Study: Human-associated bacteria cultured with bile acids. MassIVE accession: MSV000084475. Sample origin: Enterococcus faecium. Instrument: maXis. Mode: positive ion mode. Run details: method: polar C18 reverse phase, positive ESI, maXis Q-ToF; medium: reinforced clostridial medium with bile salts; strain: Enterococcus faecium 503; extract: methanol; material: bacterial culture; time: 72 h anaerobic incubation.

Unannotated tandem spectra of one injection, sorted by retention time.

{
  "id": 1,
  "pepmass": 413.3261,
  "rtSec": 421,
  "mz_array": [87.0454, 97.0675, 128.9986, 143.0894, 148.0610, 372.1572, 413.3231],
  "intensity_array": [11, 9, 11, 5, 10, 5, 100]
}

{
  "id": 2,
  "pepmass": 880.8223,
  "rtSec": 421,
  "mz_array": [132.9669, 158.9675, 198.0047, 200.9549, 226.9585, 233.1873, 264.9335, 268.9387, 284.9153, 287.0215, 306.9882, 310.9179, 336.9319, 337.9369, 352.9473, 404.9178, 404.9993, 431.2859, 472.9128, 575.1343, 608.8785, 699.7632],
  "intensity_array": [11, 15, 12, 100, 57, 8, 11, 11, 9, 11, 10, 9, 34, 9, 10, 36, 9, 9, 14, 10, 9, 12]
}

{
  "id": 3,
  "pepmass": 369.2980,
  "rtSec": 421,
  "mz_array": [86.1007, 90.9776, 111.0826, 128.1451, 162.9945, 165.9941, 184.8914, 185.8913, 186.9098, 193.1168, 235.1006, 241.1140, 260.0190, 262.0279, 266.9996, 270.1722, 284.0358, 284.3046, 322.1538, 323.0731, 342.0618, 369.2992],
  "intensity_array": [9, 10, 8, 11, 12, 6, 43, 21, 8, 8, 7, 12, 10, 7, 6, 7, 8, 15, 7, 10, 7, 100]
}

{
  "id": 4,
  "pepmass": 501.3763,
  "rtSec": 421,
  "mz_array": [90.9770, 91.9796, 128.9533, 158.9660, 163.0445, 184.8898, 187.1169, 191.1379, 226.9516, 227.9547, 252.8823, 320.8547, 321.1305, 418.1923, 435.2354, 436.2406, 437.1634, 437.2488, 441.2664, 453.2505, 454.2494, 501.3743],
  "intensity_array": [75, 4, 5, 100, 6, 18, 6, 6, 36, 5, 16, 5, 5, 4, 22, 4, 5, 7, 4, 12, 5, 90]
}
